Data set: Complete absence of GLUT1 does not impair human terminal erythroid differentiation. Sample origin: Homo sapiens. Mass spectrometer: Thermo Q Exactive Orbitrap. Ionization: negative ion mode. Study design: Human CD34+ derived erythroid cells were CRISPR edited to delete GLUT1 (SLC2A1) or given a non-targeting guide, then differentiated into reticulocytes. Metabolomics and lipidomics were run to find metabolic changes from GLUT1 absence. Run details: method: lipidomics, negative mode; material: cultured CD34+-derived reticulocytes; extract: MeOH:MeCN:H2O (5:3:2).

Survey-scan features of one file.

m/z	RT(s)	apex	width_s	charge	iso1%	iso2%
218.8759	10	8.7e3	5	-	-	-
894.1560	11	1.2e4	7	-	-	-
232.1199	11	1.1e4	9	-	-	-
256.1202	11	1.1e4	7	-	-	-
139.0753	11	1.1e4	4	-	-	-
257.1757	11	1.0e4	3	-	-	-
295.2280	11	9.9e3	3	-	-	-
1158.1691	12	1.1e4	3	-	-	-
235.9783	12	4.4e4	7	-	-	-
306.9566	16	1.8e5	9	-	-	-
522.8937	17	1.5e5	6	-	-	-
373.0106	19	1.9e5	6	-	-	-
656.8287	19	1.8e5	4	-	-	-
618.8699	19	1.6e5	4	-	-	-
154.0611	19	1.6e5	12	-	-	-
456.8651	19	1.6e5	4	-	-	-
194.9459	19	1.5e5	8	-	-	-
336.9453	20	1.9e5	4	-	-	-
426.9610	20	1.9e5	3	-	-	-
458.9668	20	1.5e5	4	-	-	-
376.9635	20	1.5e5	4	-	-	-
540.9691	20	1.3e5	3	-	-	-
524.9381	20	1.3e5	4	-	-	-
227.1008	20	1.2e5	6	-	-	-
181.0085	21	1.7e5	5	-	-	-
173.1174	21	1.2e5	7	-	-	-
134.0460	22	8.2e4	8	-	-	-
132.0290	22	5.1e4	7	-	-	-
135.0439	22	4.5e4	16	-	-	-
243.1599	22	1.5e5	3	-	-	-
313.1195	22	9.9e4	6	-	-	-
221.0662	22	8.4e4	15	-	-	-
170.9012	22	6.3e4	4	-	-	-
198.9172	22	3.0e4	4	-	-	-
199.1332	23	1.3e5	12	-	-	-
425.1641	23	1.3e5	3	-	-	-
209.1541	23	9.7e4	3	-	-	-
181.0973	23	8.1e4	89	-	-	-
299.0062	23	7.4e4	20	-	-	-
181.1589	23	7.4e4	2	-	-	-
265.1084	23	6.7e4	3	-	-	-
307.1543	23	6.7e4	4	-	-	-
207.1384	23	5.8e4	3	-	-	-
193.0863	23	4.7e4	7	-	-	-
138.0549	23	4.5e4	67	-	-	-
381.0089	23	3.9e4	9	-	-	-
188.0821	23	3.7e4	52	-	-	-
593.1223	23	3.1e4	29	-	-	-
197.1288	23	4.1e4	67	-	-	-
505.9884	24	1.6e5	19	1	12	-
211.1334	24	8.1e4	7	-	-	-
333.1740	24	5.0e4	3	-	-	-
217.1088	24	4.3e4	39	-	-	-
965.1961	24	4.2e4	66	-	-	-
174.0663	24	3.1e4	43	-	-	-
201.1489	24	3.1e4	6	-	-	-
562.9060	24	2.2e4	15	-	-	-
309.1708	24	1.7e5	6	1	24	-
265.1809	24	1.4e5	4	-	-	-
140.0705	24	9.7e4	67	-	-	-
208.1091	24	7.5e4	8	-	-	-
222.1244	24	4.9e4	6	-	-	-
248.1403	24	3.9e4	66	-	-	-
136.0504	24	3.3e4	43	-	-	-
200.1285	24	3.3e4	3	-	-	-
193.1087	24	2.5e4	42	-	-	-
176.0820	25	7.5e4	52	-	-	-
141.0908	25	6.8e4	8	-	-	-
283.0285	25	6.5e4	23	-	-	-
154.0862	25	5.8e4	67	-	-	-
210.9307	25	5.5e4	44	-	-	-
316.9787	25	4.7e4	44	-	-	-
203.0931	25	3.7e4	42	-	-	-
168.1020	25	3.5e4	66	-	-	-
394.2234	25	9.8e4	3	1	26	-
270.0030	25	4.0e4	10	-	-	-
202.0979	25	3.8e4	48	-	-	-
176.9800	25	3.5e4	43	-	-	-
398.9817	25	3.3e4	12	-	-	-
347.2438	25	2.6e4	3	-	-	-
163.0754	26	4.3e4	4	-	-	-
231.0903	26	3.5e4	26	-	-	-
323.1489	26	3.4e4	6	-	-	-
152.0343	26	3.3e4	3	-	-	-
246.1013	26	1.9e4	3	-	-	-
195.1383	26	1.1e5	3	-	-	-
211.0943	26	9.9e4	3	-	-	-
136.0392	26	8.6e4	5	-	-	-
213.0947	26	7.3e4	3	-	-	-
141.0103	26	6.5e4	8	-	-	-
132.8665	26	3.1e4	7	-	-	-
213.9257	26	2.9e4	43	-	-	-
329.1144	26	2.8e4	2	-	-	-
218.9857	26	2.0e4	2	-	-	-
293.0987	26	1.7e4	2	-	-	-
253.1444	27	1.6e5	4	1	18	-
273.1167	27	6.2e4	3	-	-	-
326.1691	27	2.3e4	2	-	-	-
166.0614	27	1.7e4	2	-	-	-
251.1287	27	9.2e4	4	-	-	-
160.8916	27	8.2e4	42	-	-	-
317.9763	27	6.2e4	46	-	-	-
192.9579	27	5.9e4	44	-	-	-
168.0017	27	5.5e4	10	-	-	-
554.2541	27	2.1e4	3	-	-	-
226.1193	27	1.7e4	32	-	-	-
235.1700	28	2.2e4	9	-	-	-
154.0498	28	1.8e4	33	-	-	-
167.0368	28	1.8e4	3	-	-	-
341.1606	28	1.7e4	3	-	-	-
149.0084	28	1.3e5	6	-	-	-
197.0996	28	8.6e4	4	-	-	-
155.0702	28	4.3e4	9	-	-	-
242.0514	28	3.7e4	13	-	-	-
223.1698	28	2.5e4	4	-	-	-
212.9270	28	2.5e4	42	-	-	-
239.1397	28	2.5e4	65	-	-	-
169.0860	28	1.7e5	4	1	12	-
325.1033	28	1.1e5	4	1	20	-
341.0772	28	8.8e4	3	-	-	-
211.9286	28	8.1e4	45	-	-	-
147.0471	28	5.6e4	3	-	-	-
275.1323	28	5.5e4	4	-	-	-
367.1053	28	3.1e4	7	-	-	-
194.9549	28	2.3e4	18	-	-	-
301.0588	28	2.2e4	2	-	-	-
153.0909	28	1.9e4	21	-	-	-
315.2288	28	1.9e4	2	-	-	-
125.0958	28	1.9e4	2	-	-	-
423.0801	28	1.9e4	3	-	-	-
211.1698	28	1.8e4	32	-	-	-
318.9735	28	1.8e4	13	-	-	-
197.0816	28	1.7e4	3	-	-	-
317.0327	28	1.6e4	2	-	-	-
259.0740	29	1.5e5	3	1	14	-
279.0769	29	1.4e5	3	1	16	32
177.1275	29	1.1e5	3	-	-	-
319.0952	29	9.7e4	4	1	20	-
149.0960	29	9.3e4	3	-	-	-
151.0389	29	6.5e4	4	-	-	-
295.0507	29	4.4e4	3	-	-	-
385.1245	29	4.2e4	3	-	-	-
267.1602	29	4.2e4	5	-	-	-
182.9205	29	2.9e4	12	-	-	-
335.1476	29	2.8e4	5	-	-	-
166.0394	29	2.4e4	5	-	-	-
361.0798	29	1.8e4	2	-	-	-
407.1062	29	1.8e4	2	-	-	-
241.1442	29	1.9e5	7	1	15	-
180.9226	29	4.3e4	13	-	-	-
175.1118	29	3.2e4	4	-	-	-
213.9078	29	2.3e4	17	-	-	-
134.8636	29	1.8e4	6	-	-	-
173.0710	29	1.5e4	4	-	-	-
235.0973	30	8.9e4	7	-	-	-
159.8928	30	7.7e4	44	-	-	-
339.1448	30	2.8e4	3	-	-	-
138.0184	30	4.2e4	6	-	-	-
409.1843	30	2.9e4	3	-	-	-
255.1601	30	2.8e4	11	-	-	-
351.1791	31	4.3e4	3	-	-	-
219.1022	31	2.6e4	6	-	-	-
259.0952	31	2.3e4	5	-	-	-
177.0912	31	1.4e5	4	-	-	-
257.1757	31	3.7e4	5	-	-	-
210.1131	31	1.3e4	9	-	-	-
283.1551	31	1.5e4	3	-	-	-
281.1758	32	1.1e5	4	1	20	-
235.1336	32	1.1e5	4	-	-	-
237.1856	32	2.5e4	5	-	-	-
267.1238	32	1.7e5	5	1	15	-
287.1289	32	1.5e5	4	1	19	-
201.9037	32	3.3e4	43	-	-	-
337.2023	32	2.0e4	3	-	-	-
204.9397	32	1.8e4	31	-	-	-
141.0111	32	1.7e4	3	-	-	-
246.1012	32	1.7e4	17	-	-	-
219.1750	32	1.6e4	5	-	-	-
182.0086	32	1.5e4	8	-	-	-
200.1285	32	1.1e4	3	-	-	-
141.0100	33	2.9e4	12	-	-	-
241.1082	33	2.5e4	5	-	-	-
150.0008	33	1.9e4	12	-	-	-
299.1864	33	1.7e4	11	-	-	-
179.0704	33	1.6e4	27	-	-	-
226.9941	33	1.3e4	11	-	-	-
176.0920	33	1.2e4	3	-	-	-
329.2334	33	6.0e4	4	-	-	-
202.0288	33	2.0e4	9	-	-	-
167.0703	33	1.5e4	8	-	-	-
165.0910	33	1.5e4	5	-	-	-
893.1560	33	1.4e4	5	-	-	-
156.8937	33	7.2e4	45	-	-	-
161.8930	33	5.0e4	43	-	-	-
202.9026	33	3.7e4	41	-	-	-
200.9030	33	2.2e4	38	-	-	-
273.0439	33	2.1e4	5	-	-	-
411.1461	33	1.8e4	4	-	-	-
261.1502	33	1.2e4	3	-	-	-
209.1178	33	1.2e4	5	-	-	-
